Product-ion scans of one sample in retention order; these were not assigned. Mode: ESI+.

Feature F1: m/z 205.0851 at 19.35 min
95.1255 [2.0%]
121.1421 [16.2%]
135.1061 [31.4%]
145.1268 [1.7%]
147.1125 [1.8%]
149.1308 [100.0%]
159.2096 [2.6%]
163.2112 [14.7%]
177.2304 [3.7%]
187.1396 [21.9%]

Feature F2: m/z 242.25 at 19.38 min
142.8314 [7.5%]
171.9240 [11.7%]
187.0623 [7.9%]
189.2094 [38.1%]
200.2247 [33.6%]
206.1900 [19.1%]
207.1686 [73.8%]
210.1183 [7.2%]
215.2067 [11.1%]
225.2559 [100.0%]

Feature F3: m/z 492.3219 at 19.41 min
362.3605 [1.6%]
419.3545 [3.1%]
429.2258 [1.6%]
436.3037 [3.1%]
447.3885 [3.9%]
456.3988 [2.0%]
457.4133 [1.8%]
474.4818 [24.5%]
475.3487 [100.0%]
476.0284 [3.2%]

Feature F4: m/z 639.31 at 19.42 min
369.1816 [12.1%]
393.0855 [4.4%]
394.0886 [7.5%]
395.0904 [6.5%]
526.1824 [13.5%]
527.1853 [29.4%]
582.2444 [21.1%]
583.2476 [100.0%]
611.3251 [8.9%]
639.3130 [21.8%]

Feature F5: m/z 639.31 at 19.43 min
369.3134 [1.7%]
526.3075 [1.2%]
527.2596 [2.8%]
581.5059 [1.9%]
582.4347 [22.3%]
583.2988 [100.0%]
583.9186 [2.5%]
611.3793 [15.9%]

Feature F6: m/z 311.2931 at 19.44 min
95.1059 [22.7%]
109.1143 [51.3%]
123.0946 [33.9%]
137.1131 [29.7%]
151.1494 [100.0%]
165.1671 [44.4%]
179.1741 [23.4%]
191.1776 [31.2%]
275.2799 [88.2%]
293.2491 [66.9%]

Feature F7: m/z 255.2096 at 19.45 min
145.1482 [4.8%]
157.1875 [2.7%]
159.2064 [5.5%]
171.1645 [16.5%]
185.1915 [17.8%]
195.1634 [14.5%]
199.2092 [100.0%]
213.1695 [13.5%]
219.2008 [7.4%]
237.2595 [30.8%]

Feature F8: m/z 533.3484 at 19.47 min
392.2704 [37.0%]
421.3921 [25.9%]
473.5089 [14.1%]
475.3652 [13.3%]
477.3469 [15.5%]
497.3976 [10.5%]
515.4200 [100.0%]
516.4070 [45.6%]
524.2792 [10.2%]
524.9448 [31.8%]

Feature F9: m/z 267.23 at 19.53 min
95.0850 [13.2%]
109.1007 [15.0%]
123.1165 [18.1%]
137.1321 [23.6%]
151.1477 [14.4%]
179.1426 [10.9%]
183.1375 [28.4%]
221.2259 [11.1%]
249.2207 [38.5%]
267.2309 [100.0%]

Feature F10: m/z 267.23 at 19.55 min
109.1266 [6.8%]
123.1073 [11.5%]
137.1169 [10.3%]
151.1397 [10.0%]
165.1790 [13.5%]
183.1480 [22.2%]
197.1530 [7.1%]
221.2576 [20.0%]
231.1984 [13.0%]
249.2258 [100.0%]

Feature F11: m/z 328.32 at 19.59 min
95.0863 [0.5%]
140.1069 [0.7%]
240.2310 [0.6%]
254.2481 [0.8%]
267.2677 [13.7%]
298.3085 [1.1%]
299.3133 [7.3%]
300.3163 [8.7%]
310.3098 [16.9%]
328.3201 [100.0%]

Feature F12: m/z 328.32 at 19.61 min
253.1225 [1.8%]
267.2867 [13.9%]
271.2312 [1.0%]
272.2523 [1.7%]
273.2182 [1.2%]
283.2910 [1.1%]
299.3669 [1.2%]
300.3463 [5.2%]
310.3388 [100.0%]
311.2396 [10.5%]

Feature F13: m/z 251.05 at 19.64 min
123.1288 [17.4%]
125.0554 [7.7%]
137.1399 [5.6%]
149.1114 [10.8%]
163.1803 [7.4%]
177.2033 [8.5%]
181.2094 [6.0%]
191.1695 [7.1%]
195.1787 [7.7%]
233.2094 [100.0%]

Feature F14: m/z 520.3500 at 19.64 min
264.2682 [1.3%]
307.1086 [5.5%]
363.1709 [100.0%]
419.2334 [91.1%]
475.2968 [27.3%]
502.4996 [1.1%]

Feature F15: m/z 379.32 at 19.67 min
95.0850 [9.0%]
109.1008 [24.9%]
123.1165 [17.4%]
137.1321 [9.9%]
149.1322 [10.2%]
151.1478 [15.6%]
233.2259 [15.0%]
343.2986 [17.5%]
361.3093 [51.9%]
379.3189 [100.0%]

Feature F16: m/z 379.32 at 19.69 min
209.1556 [4.3%]
219.2649 [4.3%]
235.2544 [5.9%]
237.1998 [4.9%]
251.1941 [8.6%]
291.2437 [4.8%]
305.2354 [4.3%]
343.3249 [18.9%]
361.3367 [100.0%]
362.2566 [5.6%]

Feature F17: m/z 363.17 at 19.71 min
251.0463 [60.9%]
307.1088 [100.0%]
363.1716 [50.4%]

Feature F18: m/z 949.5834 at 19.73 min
251.0463 [5.5%]
307.1087 [25.6%]
363.1711 [100.0%]
419.2337 [27.9%]
475.2958 [3.0%]

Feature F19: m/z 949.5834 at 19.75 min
251.0383 [7.3%]
307.1260 [12.7%]
363.1801 [54.3%]
419.1945 [52.1%]
419.8485 [1.3%]
475.2480 [100.0%]
475.9231 [2.3%]

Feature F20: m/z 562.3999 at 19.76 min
283.2773 [15.1%]
450.3643 [3.7%]
475.3077 [4.1%]
476.3394 [4.7%]
499.3744 [5.9%]
517.5095 [2.9%]
532.2440 [5.8%]
544.4539 [10.1%]
545.2446 [11.7%]
553.9522 [100.0%]

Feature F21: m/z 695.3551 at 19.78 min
184.0348 [2.5%]
227.2078 [6.8%]
283.2169 [4.7%]
309.2664 [5.8%]
639.2256 [5.3%]
660.4623 [2.5%]
665.2402 [3.0%]
677.7384 [28.3%]
678.5630 [20.1%]
686.6285 [100.0%]

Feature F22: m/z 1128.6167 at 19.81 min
325.2469 [43.2%]
519.6041 [100.0%]
557.5142 [35.8%]
653.3398 [42.1%]
654.5739 [41.8%]
945.6584 [42.9%]
1072.7800 [71.5%]
1085.6968 [43.1%]
1110.0525 [36.2%]
1110.9309 [44.4%]

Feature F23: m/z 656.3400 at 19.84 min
199.1323 [100.0%]
215.1277 [12.9%]
255.2314 [18.1%]
269.2463 [32.7%]
377.2651 [6.9%]
525.1475 [6.7%]
583.2504 [7.3%]
611.3293 [9.7%]
611.4204 [7.0%]
653.7568 [4.6%]

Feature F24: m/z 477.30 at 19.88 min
269.1941 [2.7%]
364.2296 [5.1%]
365.2147 [7.9%]
417.4866 [1.6%]
419.4110 [6.3%]
420.3221 [31.5%]
421.2720 [100.0%]
459.3999 [10.2%]
460.4181 [2.4%]
468.8171 [2.0%]

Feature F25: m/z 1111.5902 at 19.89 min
251.0461 [29.5%]
307.1086 [64.9%]
337.0227 [9.6%]
363.1709 [100.0%]
393.0849 [13.1%]
419.2334 [7.7%]
469.1156 [4.1%]
525.1779 [23.9%]
581.2408 [47.3%]
637.3025 [5.7%]

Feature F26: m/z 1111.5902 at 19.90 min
251.0253 [9.9%]
307.1041 [8.5%]
363.1793 [25.5%]
419.2018 [24.0%]
474.7105 [3.6%]
475.3356 [39.6%]
525.2459 [2.5%]
581.2762 [22.0%]
637.3450 [100.0%]

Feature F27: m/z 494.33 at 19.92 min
209.1824 [1.9%]
255.2350 [7.4%]
269.1807 [4.0%]
421.3492 [1.3%]
431.3698 [1.4%]
439.2630 [2.0%]
449.3878 [14.9%]
458.4085 [1.1%]
475.8364 [2.8%]
477.3547 [100.0%]

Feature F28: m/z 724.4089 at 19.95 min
183.9688 [7.8%]
184.0730 [100.0%]
199.1336 [10.2%]
204.0797 [7.4%]
227.1998 [10.5%]
309.2774 [10.0%]
439.1740 [7.5%]
451.2087 [7.4%]
582.2422 [10.4%]
694.0385 [7.6%]

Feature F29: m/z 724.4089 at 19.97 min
539.4468 [22.7%]
638.4473 [41.5%]
661.4160 [40.1%]
666.5577 [23.2%]
675.5297 [34.9%]
679.4591 [33.0%]
689.5693 [28.0%]
706.3735 [75.5%]
707.5381 [100.0%]
715.9871 [69.3%]

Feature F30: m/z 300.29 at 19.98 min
95.0848 [3.0%]
109.1008 [3.3%]
123.1166 [2.3%]
140.1431 [3.9%]
239.2358 [6.1%]
263.7340 [2.2%]
282.2784 [29.0%]
282.3153 [3.4%]
283.2623 [41.6%]
300.2900 [100.0%]

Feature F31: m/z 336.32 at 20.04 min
184.1965 [3.1%]
198.2038 [3.8%]
221.1983 [3.2%]
240.2523 [4.3%]
252.2104 [3.5%]
254.2761 [3.2%]
266.2931 [3.2%]
301.3195 [38.7%]
318.3306 [10.4%]
319.3130 [100.0%]

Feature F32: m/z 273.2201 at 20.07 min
135.0801 [2.4%]
147.1164 [4.2%]
189.1634 [3.0%]
199.1475 [3.3%]
215.1788 [4.6%]
217.1582 [19.5%]
229.1946 [2.4%]
245.2257 [2.5%]
255.2100 [12.0%]
273.2206 [100.0%]

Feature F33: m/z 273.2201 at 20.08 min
147.1278 [9.7%]
167.1642 [9.0%]
173.1315 [10.9%]
189.1821 [8.0%]
199.2112 [10.6%]
213.1807 [7.3%]
217.1804 [37.2%]
229.1872 [8.0%]
245.2541 [18.4%]
255.2745 [100.0%]

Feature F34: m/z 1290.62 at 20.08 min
654.2224 [73.7%]
987.9304 [40.1%]
989.9379 [50.5%]
1016.6066 [37.9%]
1025.8827 [47.4%]
1031.6847 [45.9%]
1108.0908 [54.0%]
1133.0721 [51.2%]
1148.7626 [100.0%]
1155.5226 [52.5%]

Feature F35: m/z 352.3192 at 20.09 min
95.0850 [64.4%]
109.1008 [54.8%]
123.1165 [39.7%]
127.0723 [16.9%]
137.1321 [17.8%]
142.1586 [26.0%]
239.1973 [21.6%]
317.2831 [30.2%]
335.2933 [100.0%]
352.3237 [50.0%]

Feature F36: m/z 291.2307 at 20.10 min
95.0850 [11.8%]
109.1007 [21.3%]
123.1164 [13.6%]
135.1165 [10.2%]
147.1164 [15.6%]
179.1063 [18.6%]
245.2259 [18.8%]
255.2101 [21.2%]
273.2206 [59.0%]
291.2308 [100.0%]

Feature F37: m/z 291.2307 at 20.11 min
109.1409 [4.2%]
123.1416 [4.4%]
147.1383 [5.6%]
163.1983 [3.2%]
179.1321 [7.0%]
235.1938 [6.5%]
245.2644 [12.4%]
255.2487 [14.8%]
273.2309 [100.0%]
274.2912 [4.5%]

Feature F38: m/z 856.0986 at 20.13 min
309.3186 [3.0%]
339.9957 [32.9%]
436.0319 [5.2%]
482.0535 [100.0%]
500.0479 [27.2%]
769.5508 [2.2%]
826.4850 [2.3%]
837.9219 [4.4%]
838.5904 [9.6%]
839.2468 [39.8%]

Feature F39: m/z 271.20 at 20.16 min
147.0891 [15.1%]
161.1411 [5.3%]
163.1402 [4.7%]
197.2046 [5.7%]
201.2293 [5.3%]
211.1395 [17.3%]
215.1780 [18.7%]
229.1962 [17.2%]
243.2408 [9.8%]
253.2313 [100.0%]

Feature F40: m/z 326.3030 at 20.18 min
116.1185 [1.4%]
266.2695 [2.2%]
267.3138 [1.8%]
270.1927 [1.5%]
284.2927 [5.1%]
290.3555 [4.4%]
291.3275 [2.9%]
298.2884 [100.0%]
308.2841 [22.6%]
309.2832 [16.6%]

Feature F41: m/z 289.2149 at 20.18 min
109.1008 [3.4%]
135.0802 [3.4%]
147.1166 [5.2%]
149.0595 [7.0%]
161.1322 [3.1%]
191.1062 [9.4%]
205.1220 [3.4%]
243.2101 [6.1%]
271.2051 [13.4%]
289.2155 [100.0%]

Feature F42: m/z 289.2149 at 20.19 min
149.1031 [11.4%]
163.1567 [8.3%]
191.1262 [26.9%]
205.1718 [10.7%]
219.1655 [10.0%]
233.1750 [12.8%]
243.2514 [16.9%]
253.1961 [11.6%]
261.2857 [8.5%]
271.2261 [100.0%]

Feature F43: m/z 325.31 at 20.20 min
95.0850 [52.6%]
97.1006 [42.2%]
109.1007 [86.1%]
111.1163 [33.7%]
123.1165 [100.0%]
137.1321 [50.1%]
149.1320 [22.8%]
151.1477 [45.4%]
163.1480 [28.1%]
165.1630 [30.8%]

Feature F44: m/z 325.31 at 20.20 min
109.1116 [10.6%]
123.1047 [21.5%]
137.1087 [8.9%]
151.1472 [14.1%]
165.1834 [21.5%]
193.1469 [9.1%]
269.1615 [8.5%]
289.2992 [33.3%]
298.3387 [79.3%]
307.2946 [100.0%]

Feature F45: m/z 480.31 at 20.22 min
104.1284 [2.1%]
255.1543 [4.8%]
339.2888 [100.0%]
340.0089 [2.8%]
419.2881 [2.5%]
435.3632 [1.9%]
445.3817 [1.7%]
461.6714 [8.7%]
462.3327 [94.0%]
463.2922 [31.5%]

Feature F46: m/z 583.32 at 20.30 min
337.0231 [9.5%]
338.0262 [13.2%]
339.0280 [12.1%]
393.0852 [8.3%]
394.0887 [20.7%]
395.0907 [21.9%]
470.1198 [8.7%]
471.1225 [17.6%]
526.1826 [23.2%]
527.1851 [100.0%]

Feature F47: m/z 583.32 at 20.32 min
219.1580 [2.1%]
341.3145 [3.8%]
471.1630 [1.4%]
525.1785 [2.4%]
526.2220 [24.3%]
527.1724 [100.0%]
528.1132 [2.3%]
538.4312 [1.0%]
555.2413 [2.8%]
565.2887 [15.7%]

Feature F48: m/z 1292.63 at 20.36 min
656.7809 [48.6%]
973.6101 [28.1%]
974.9059 [100.0%]
975.8610 [43.3%]
1134.9884 [25.9%]
1205.0304 [26.1%]
1206.0742 [33.5%]
1271.3811 [30.1%]
1275.2595 [34.7%]
1283.9487 [30.7%]

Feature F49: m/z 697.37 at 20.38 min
305.3312 [2.1%]
339.9317 [2.2%]
610.5759 [2.9%]
611.4929 [3.1%]
637.4720 [11.0%]
638.7115 [7.1%]
639.4373 [100.0%]
679.3671 [10.5%]
680.4678 [17.0%]
688.8138 [2.4%]

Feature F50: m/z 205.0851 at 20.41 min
57.0196 [2.9%]
109.1191 [12.6%]
121.1132 [11.5%]
135.1367 [43.5%]
147.1333 [4.7%]
149.0996 [100.0%]
163.2035 [24.3%]

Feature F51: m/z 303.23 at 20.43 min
149.0593 [5.1%]
173.0957 [1.2%]
177.0905 [2.6%]
191.1064 [2.2%]
201.1270 [14.0%]
201.1633 [1.2%]
219.1376 [2.7%]
257.2257 [5.4%]
285.2206 [3.5%]
303.2315 [100.0%]

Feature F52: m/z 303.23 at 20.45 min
149.1415 [13.3%]
177.0535 [11.0%]
191.1028 [12.6%]
201.1084 [39.8%]
219.1347 [12.5%]
233.1382 [11.4%]
247.1003 [16.8%]
257.1976 [91.3%]
267.2929 [9.1%]
285.2108 [100.0%]

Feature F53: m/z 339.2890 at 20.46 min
95.0850 [1.8%]
97.1006 [1.1%]
109.1008 [1.5%]
200.2008 [1.1%]
284.1847 [1.1%]
284.2941 [1.1%]
294.2877 [1.2%]
298.3095 [100.0%]
312.3251 [14.9%]
322.2838 [1.2%]

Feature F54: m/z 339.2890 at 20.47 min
151.1508 [3.9%]
280.2941 [5.4%]
284.2574 [12.4%]
294.2779 [13.9%]
298.3559 [100.0%]
304.2988 [3.8%]
305.3087 [3.4%]
312.3306 [79.6%]
322.3209 [64.8%]
323.3237 [16.2%]

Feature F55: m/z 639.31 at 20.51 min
369.1814 [13.4%]
393.0853 [4.3%]
394.0888 [6.8%]
395.0904 [6.1%]
526.1825 [13.2%]
527.1851 [29.5%]
582.2442 [20.5%]
583.2476 [100.0%]
611.3246 [10.4%]
639.3134 [24.5%]

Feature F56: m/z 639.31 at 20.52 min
369.2020 [2.0%]
526.2632 [1.2%]
527.2037 [2.9%]
581.3576 [1.3%]
582.3636 [21.8%]
583.2543 [100.0%]
583.9836 [2.0%]
611.3392 [21.0%]
621.3318 [1.1%]

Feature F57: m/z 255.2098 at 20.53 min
145.1360 [3.5%]
157.0641 [3.1%]
171.1393 [13.3%]
173.1560 [5.1%]
185.1675 [16.8%]
195.1320 [10.4%]
199.1408 [100.0%]
213.1805 [9.7%]
219.1873 [6.0%]
237.2307 [28.9%]

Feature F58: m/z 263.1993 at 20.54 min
95.0850 [13.8%]
97.1007 [15.6%]
123.1165 [20.7%]
135.0801 [40.5%]
149.0957 [18.7%]
151.0750 [25.3%]
161.0958 [19.4%]
165.0907 [24.6%]
175.1113 [24.6%]
263.1998 [100.0%]

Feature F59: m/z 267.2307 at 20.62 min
95.0850 [33.4%]
109.1008 [29.4%]
113.0592 [39.4%]
123.1165 [37.0%]
137.1322 [71.8%]
151.1477 [29.6%]
179.1427 [27.1%]
183.1376 [100.0%]
249.2207 [76.2%]
267.2308 [91.6%]

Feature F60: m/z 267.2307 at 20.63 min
109.1235 [4.3%]
123.1142 [10.3%]
137.1427 [9.0%]
151.1470 [5.8%]
165.1985 [10.3%]
183.1726 [25.7%]
211.2148 [3.8%]
221.2398 [14.8%]
231.2464 [9.7%]
249.2334 [100.0%]

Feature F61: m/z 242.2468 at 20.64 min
125.1335 [5.2%]
158.1783 [5.5%]
161.1109 [5.7%]
166.1762 [5.6%]
185.2021 [6.8%]
200.2214 [23.4%]
207.2015 [99.9%]
214.1401 [6.0%]
224.2114 [69.2%]
225.2178 [100.0%]

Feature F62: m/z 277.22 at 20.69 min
135.1774 [20.1%]
137.1051 [16.3%]
149.1438 [30.6%]
151.1096 [32.3%]
165.0999 [20.7%]
175.1433 [48.4%]
193.2299 [23.1%]
203.1138 [51.6%]
221.2017 [20.4%]
259.2612 [100.0%]

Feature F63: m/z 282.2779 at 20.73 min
184.1619 [7.7%]
198.2473 [9.4%]
208.2098 [9.1%]
211.2655 [5.6%]
226.2290 [8.1%]
246.2264 [18.0%]
247.2506 [10.6%]
252.3196 [21.6%]
264.2572 [100.0%]
265.2580 [29.9%]

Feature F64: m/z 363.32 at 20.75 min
109.0667 [6.6%]
123.0933 [10.5%]
151.1680 [6.5%]
191.1317 [6.7%]
235.1593 [6.9%]
303.2210 [5.8%]
305.3373 [8.2%]
307.1263 [27.6%]
327.3426 [9.2%]
345.3009 [100.0%]

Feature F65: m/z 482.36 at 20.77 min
104.0731 [42.9%]
283.1997 [7.6%]
341.2849 [13.7%]
419.4244 [6.9%]
422.3128 [3.2%]
437.3820 [8.3%]
447.3935 [9.5%]
464.2846 [39.1%]
465.3386 [100.0%]
473.7676 [3.9%]

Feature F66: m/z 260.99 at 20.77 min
109.1006 [20.7%]
135.0800 [28.7%]
135.1167 [22.9%]
149.0593 [51.0%]
163.1481 [28.2%]
177.0911 [23.9%]
177.1636 [28.8%]
233.1518 [31.5%]
243.2099 [48.4%]
260.9912 [100.0%]

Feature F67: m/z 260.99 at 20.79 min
135.1590 [13.2%]
139.1617 [10.1%]
149.1006 [18.1%]
177.1479 [30.6%]
191.2476 [26.0%]
205.1562 [25.3%]
215.2438 [7.7%]
219.1273 [19.6%]
233.1072 [10.8%]
243.2197 [100.0%]

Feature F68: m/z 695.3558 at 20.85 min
171.0977 [3.5%]
227.2600 [5.3%]
283.2275 [5.7%]
284.3300 [3.4%]
637.5032 [4.3%]
639.4662 [6.4%]
664.6166 [4.1%]
677.6578 [20.8%]
678.5623 [32.9%]
686.6835 [100.0%]

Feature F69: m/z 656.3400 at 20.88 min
133.0852 [9.6%]
199.1325 [100.0%]
215.1278 [33.9%]
255.2316 [23.7%]
269.2476 [36.0%]
376.2600 [16.0%]
377.2632 [21.1%]
583.2406 [11.9%]
611.3275 [16.0%]
611.4225 [13.2%]

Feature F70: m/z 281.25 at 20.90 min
151.1587 [11.4%]
169.1269 [9.9%]
183.1566 [9.8%]
197.1407 [13.7%]
207.2122 [20.1%]
235.2690 [48.5%]
245.2467 [15.6%]
263.2620 [100.0%]
264.2809 [24.3%]
281.2487 [11.9%]

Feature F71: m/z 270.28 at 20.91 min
147.1205 [60.4%]
158.1082 [100.0%]
211.2686 [29.7%]
226.2329 [8.0%]
228.1677 [70.9%]
229.1608 [45.2%]
234.1728 [17.9%]
238.2658 [14.3%]
252.3132 [61.9%]
253.2696 [23.4%]

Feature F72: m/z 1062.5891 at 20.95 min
283.3380 [34.2%]
415.3732 [2.4%]
763.4854 [4.5%]
877.5568 [2.5%]
1001.7996 [3.5%]
1002.8613 [9.3%]
1019.2105 [2.3%]
1044.8416 [10.6%]
1045.7328 [100.0%]
1046.3339 [2.9%]

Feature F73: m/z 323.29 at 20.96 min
109.1126 [11.1%]
123.1274 [16.7%]
151.1596 [6.4%]
191.2162 [5.8%]
247.2376 [5.3%]
263.3243 [5.4%]
265.2480 [23.9%]
267.2637 [7.8%]
287.2878 [19.7%]
305.2927 [100.0%]

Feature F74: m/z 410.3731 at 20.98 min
350.4089 [5.5%]
352.3974 [37.3%]
354.3437 [10.8%]
364.3373 [7.4%]
365.3305 [9.8%]
369.1057 [23.1%]
374.4029 [13.3%]
392.3385 [100.0%]
393.3793 [30.1%]
410.3680 [63.7%]

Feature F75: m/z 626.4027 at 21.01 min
255.2945 [1.4%]
285.2560 [2.6%]
308.3756 [3.4%]
309.2729 [1.8%]
341.2196 [33.1%]
341.9034 [1.0%]
553.3101 [16.4%]
581.2261 [1.5%]
607.7262 [1.0%]
609.3628 [100.0%]

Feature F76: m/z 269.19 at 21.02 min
109.0696 [8.6%]
123.1338 [9.3%]
211.0969 [7.2%]
213.1629 [9.6%]
219.2261 [7.0%]
225.1827 [7.9%]
227.1517 [15.7%]
233.2606 [49.4%]
237.2237 [20.9%]
251.2202 [100.0%]

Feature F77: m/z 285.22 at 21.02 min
97.0642 [6.8%]
133.1008 [5.2%]
135.0800 [10.4%]
145.1009 [6.5%]
147.1165 [10.8%]
187.1476 [12.7%]
225.1633 [5.3%]
243.1737 [100.0%]
267.2101 [7.0%]
285.2204 [95.9%]

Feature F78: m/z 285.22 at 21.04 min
135.1058 [2.6%]
147.1187 [3.3%]
149.0873 [2.7%]
185.1705 [3.3%]
187.1640 [20.8%]
225.1722 [5.7%]
229.2063 [5.9%]
243.1898 [100.0%]
257.2213 [4.3%]
267.2542 [73.5%]

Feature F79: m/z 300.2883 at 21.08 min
264.1372 [2.1%]
265.2684 [1.7%]
282.3109 [100.0%]
283.2745 [66.0%]

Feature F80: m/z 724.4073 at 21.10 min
184.0940 [24.8%]
637.4825 [29.1%]
638.4235 [31.8%]
661.5459 [55.5%]
665.5757 [25.2%]
679.5593 [30.4%]
690.6295 [35.6%]
706.6533 [100.0%]
707.5649 [71.6%]
716.0302 [44.9%]

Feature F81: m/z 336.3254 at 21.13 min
95.0850 [55.4%]
97.1007 [30.8%]
109.1008 [45.7%]
112.0613 [24.4%]
121.1008 [23.8%]
123.1165 [34.1%]
135.1165 [25.2%]
301.2882 [73.2%]
319.2986 [100.0%]
336.3275 [53.2%]

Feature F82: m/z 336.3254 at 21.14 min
212.1997 [4.0%]
221.1594 [3.8%]
224.1637 [5.6%]
226.1843 [4.7%]
235.2603 [3.6%]
240.2086 [4.5%]
266.2200 [3.7%]
301.2815 [36.9%]
318.3204 [9.2%]
319.3120 [100.0%]

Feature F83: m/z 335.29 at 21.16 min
109.1023 [6.7%]
123.0653 [10.3%]
195.1046 [6.8%]
209.2211 [6.8%]
233.2972 [8.2%]
251.2208 [7.0%]
279.2520 [9.6%]
299.3693 [17.9%]
301.1599 [10.1%]
317.2495 [100.0%]

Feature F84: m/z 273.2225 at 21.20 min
135.1024 [7.5%]
147.1414 [9.2%]
167.1809 [10.4%]
173.1682 [12.8%]
199.1896 [11.5%]
213.1800 [9.7%]
217.1716 [15.3%]
229.2307 [10.9%]
245.2553 [15.8%]
255.2307 [100.0%]

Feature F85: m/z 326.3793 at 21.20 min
266.2838 [1.0%]
267.2677 [2.6%]
298.3098 [15.4%]
326.3773 [100.0%]

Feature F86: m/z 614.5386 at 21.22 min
363.3428 [2.5%]
389.3890 [1.2%]
460.4975 [11.7%]
475.4828 [31.2%]
501.8026 [15.6%]
502.4897 [100.0%]
503.2508 [2.4%]
542.5833 [2.1%]
597.5214 [1.0%]
599.5634 [3.6%]

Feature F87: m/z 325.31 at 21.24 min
95.0850 [41.7%]
97.1007 [43.2%]
109.1008 [69.7%]
111.1164 [52.5%]
123.1165 [100.0%]
137.1322 [51.5%]
151.1477 [43.4%]
163.1478 [36.6%]
165.1633 [36.5%]
307.2991 [23.4%]

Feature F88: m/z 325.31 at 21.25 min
109.1122 [13.8%]
123.1403 [29.0%]
137.1156 [14.8%]
151.1552 [20.0%]
179.1617 [11.2%]
191.1901 [11.1%]
193.2194 [12.1%]
205.2422 [7.4%]
289.2813 [39.3%]
307.3045 [100.0%]

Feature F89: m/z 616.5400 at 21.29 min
140.1372 [3.5%]
460.4844 [2.8%]
461.4700 [7.9%]
462.4506 [4.0%]
475.5049 [6.2%]
476.4774 [23.2%]
477.4567 [13.2%]
502.5167 [23.7%]
503.4882 [100.0%]
504.4484 [52.8%]

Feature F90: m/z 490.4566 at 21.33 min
239.1757 [5.5%]
266.2674 [3.6%]
351.2860 [100.0%]
352.0641 [3.9%]
377.3094 [10.9%]
378.3209 [58.0%]
379.2876 [2.3%]
434.2351 [12.9%]
472.3528 [8.8%]
473.3362 [9.9%]

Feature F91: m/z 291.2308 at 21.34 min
95.0851 [5.9%]
109.1009 [8.7%]
123.1165 [7.6%]
135.0804 [4.1%]
147.1168 [4.4%]
151.0748 [4.2%]
245.2263 [6.8%]
255.2102 [9.7%]
273.2208 [28.6%]
291.2309 [100.0%]

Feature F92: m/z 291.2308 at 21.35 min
109.1174 [5.5%]
123.1148 [7.1%]
137.1495 [5.7%]
147.1493 [5.2%]
151.1234 [7.1%]
165.1485 [6.1%]
245.2162 [11.1%]
255.2306 [13.2%]
273.2399 [100.0%]
291.2320 [14.1%]

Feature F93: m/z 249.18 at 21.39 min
109.0912 [21.9%]
123.1052 [17.5%]
135.1005 [35.1%]
149.1844 [16.9%]
165.1728 [15.7%]
175.1591 [31.5%]
179.1608 [16.7%]
193.2288 [28.2%]
231.1992 [100.0%]
232.1118 [8.8%]

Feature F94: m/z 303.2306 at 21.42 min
149.1610 [5.6%]
177.1178 [7.5%]
191.1553 [11.2%]
201.1487 [100.0%]
219.1358 [15.0%]
233.2050 [8.0%]
247.1450 [6.1%]
257.2231 [49.4%]
267.3320 [4.0%]
285.2272 [63.6%]

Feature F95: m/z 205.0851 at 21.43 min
109.1490 [11.1%]
135.1576 [48.4%]
147.1949 [5.3%]
149.0392 [100.0%]
161.1542 [3.7%]
163.0965 [13.9%]
177.1720 [6.7%]
187.2154 [16.2%]
188.2323 [3.6%]
201.1024 [2.3%]

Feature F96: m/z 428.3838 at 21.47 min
309.3030 [75.1%]
325.3578 [50.5%]
341.0733 [44.3%]
347.2723 [17.3%]
365.4067 [72.0%]
372.3022 [17.1%]
383.3114 [70.8%]
393.4150 [26.7%]
410.3532 [57.9%]
411.2814 [100.0%]

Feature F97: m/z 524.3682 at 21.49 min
141.0698 [4.0%]
227.0467 [4.4%]
239.0466 [28.0%]
283.1091 [3.9%]
295.1089 [3.1%]
337.0232 [8.6%]
393.0858 [4.5%]
413.0541 [10.2%]
469.1169 [100.0%]
470.1197 [3.1%]

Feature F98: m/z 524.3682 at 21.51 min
184.1038 [7.4%]
239.0730 [2.9%]
413.0262 [2.5%]
469.1178 [100.0%]
469.7822 [2.4%]
506.3738 [15.2%]
507.3695 [3.1%]

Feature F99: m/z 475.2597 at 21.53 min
289.0619 [10.3%]
307.0725 [17.5%]
321.2757 [4.3%]
345.1243 [48.6%]
363.1350 [72.9%]
363.2736 [12.3%]
401.1866 [60.4%]
419.1972 [100.0%]
457.2489 [1.6%]
460.3755 [2.7%]

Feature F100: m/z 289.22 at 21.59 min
107.1441 [11.7%]
149.0673 [18.6%]
177.1310 [14.8%]
191.1674 [57.5%]
205.1415 [17.5%]
219.2560 [15.5%]
233.1464 [20.8%]
243.2332 [55.9%]
257.2470 [21.1%]
271.2059 [100.0%]

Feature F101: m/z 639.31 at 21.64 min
369.1816 [9.5%]
393.0855 [4.3%]
394.0884 [7.5%]
395.0905 [7.5%]
526.1829 [14.0%]
527.1854 [29.6%]
582.2443 [21.3%]
583.2479 [100.0%]
611.3251 [10.2%]
639.3125 [23.6%]

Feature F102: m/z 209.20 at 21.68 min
123.1381 [4.0%]
139.1047 [6.8%]
149.0160 [51.4%]
151.1752 [4.5%]
153.1853 [8.2%]
166.9676 [27.1%]
173.1593 [6.8%]
181.2330 [4.7%]
182.2178 [11.0%]
191.1247 [100.0%]

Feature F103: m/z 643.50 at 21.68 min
140.1068 [13.1%]
377.2526 [15.9%]
378.2606 [10.4%]
445.3148 [100.0%]
475.3125 [17.5%]
489.3776 [22.3%]
501.3779 [10.5%]
531.3749 [66.2%]
557.4395 [42.7%]
643.5002 [87.1%]

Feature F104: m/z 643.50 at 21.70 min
378.2683 [7.7%]
445.2911 [9.8%]
475.3275 [6.5%]
490.5299 [9.5%]
501.3375 [3.7%]
531.3939 [100.0%]
557.5006 [30.7%]
587.4983 [5.7%]
613.5549 [11.3%]
625.5529 [4.1%]

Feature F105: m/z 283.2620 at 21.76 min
163.1473 [5.6%]
171.0726 [6.9%]
183.2071 [15.7%]
185.1163 [7.2%]
199.1389 [9.3%]
213.1827 [11.5%]
227.1971 [11.3%]
247.2516 [32.7%]
265.2385 [100.0%]
266.2718 [6.6%]

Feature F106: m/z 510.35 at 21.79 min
184.0550 [20.5%]
209.0919 [1.7%]
310.3098 [1.3%]
384.3084 [2.4%]
447.3402 [1.8%]
465.3413 [3.1%]
492.3506 [100.0%]
493.3886 [15.4%]
501.4630 [35.7%]
502.4300 [2.4%]

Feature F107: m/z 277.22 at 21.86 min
111.1488 [20.3%]
135.1102 [18.7%]
137.1426 [16.7%]
151.1167 [23.0%]
163.1566 [17.1%]
165.2078 [25.7%]
175.1240 [54.0%]
203.1689 [71.8%]
221.1765 [17.9%]
259.2526 [100.0%]

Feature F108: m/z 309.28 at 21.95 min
109.0963 [14.4%]
123.1218 [14.1%]
137.0981 [9.5%]
151.1764 [16.2%]
165.1868 [17.4%]
193.1500 [9.3%]
251.2786 [22.9%]
253.2254 [16.1%]
273.2763 [33.8%]
291.2632 [100.0%]

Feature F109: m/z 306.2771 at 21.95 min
109.1007 [13.1%]
127.1114 [22.5%]
141.1270 [15.2%]
152.1429 [16.1%]
155.1426 [10.5%]
166.1585 [17.5%]
180.1743 [13.1%]
278.2834 [12.0%]
288.2674 [14.6%]
306.2780 [100.0%]

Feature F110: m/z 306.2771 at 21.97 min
127.1310 [17.8%]
152.1529 [7.8%]
166.1804 [34.5%]
180.1917 [25.1%]
194.2325 [9.1%]
208.2176 [10.6%]
260.2515 [12.5%]
278.2986 [8.1%]
288.3106 [100.0%]
289.2735 [9.5%]

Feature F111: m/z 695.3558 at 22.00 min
184.1357 [7.4%]
283.2974 [10.8%]
308.1887 [8.6%]
311.3082 [12.3%]
369.2456 [6.9%]
635.3956 [12.4%]
639.4592 [11.8%]
677.4784 [38.1%]
678.5480 [56.9%]
686.6989 [100.0%]

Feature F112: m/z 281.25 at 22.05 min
151.1163 [13.2%]
165.1551 [11.6%]
183.1549 [11.4%]
197.1236 [15.8%]
207.1616 [21.0%]
235.2421 [55.0%]
245.1965 [15.2%]
246.2614 [10.6%]
263.2276 [100.0%]
264.2306 [28.7%]

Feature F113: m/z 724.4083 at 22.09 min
637.5586 [21.4%]
638.3725 [50.3%]
661.4501 [25.7%]
665.4880 [22.2%]
689.5273 [25.1%]
690.5554 [31.8%]
706.7564 [65.3%]
707.6622 [100.0%]
715.3596 [36.6%]
716.1064 [24.1%]

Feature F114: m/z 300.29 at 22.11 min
95.0849 [3.3%]
109.1005 [2.7%]
140.1430 [3.3%]
239.2366 [5.5%]
270.2783 [2.9%]
272.2945 [4.0%]
282.2787 [18.8%]
282.3148 [2.7%]
283.2627 [39.1%]
300.2900 [100.0%]

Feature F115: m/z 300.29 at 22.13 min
140.1857 [5.2%]
171.2165 [1.4%]
187.1102 [2.4%]
240.2983 [3.2%]
244.2671 [1.9%]
258.3106 [1.1%]
263.7605 [2.8%]
272.2656 [9.5%]
282.3283 [59.8%]
283.3029 [100.0%]

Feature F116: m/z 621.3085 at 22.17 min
309.3225 [3.9%]
353.2010 [3.2%]
509.4524 [1.4%]
565.3190 [100.0%]
566.2963 [12.0%]
590.9999 [2.0%]
591.6249 [1.2%]
603.4737 [2.1%]
612.1753 [7.9%]
613.0288 [6.0%]

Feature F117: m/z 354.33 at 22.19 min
97.0898 [6.1%]
111.0964 [6.1%]
151.1933 [6.0%]
194.2341 [5.6%]
253.2214 [5.5%]
301.3758 [4.8%]
318.3142 [7.7%]
319.3008 [34.0%]
336.3572 [45.2%]
337.2974 [100.0%]

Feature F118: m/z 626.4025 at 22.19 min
133.0643 [4.6%]
135.0800 [45.2%]
173.0957 [18.1%]
191.1062 [3.8%]
253.1431 [7.0%]
285.1475 [42.5%]
309.2049 [13.2%]
341.2101 [100.0%]
460.4101 [4.2%]
502.4105 [3.7%]

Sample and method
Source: Homo sapiens
Instrument: LTQ Orbitrap Velos
Extract: MPLEx chloroform phase (lipids)
Material: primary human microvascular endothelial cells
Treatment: mock infection
Time: 36 h
Method: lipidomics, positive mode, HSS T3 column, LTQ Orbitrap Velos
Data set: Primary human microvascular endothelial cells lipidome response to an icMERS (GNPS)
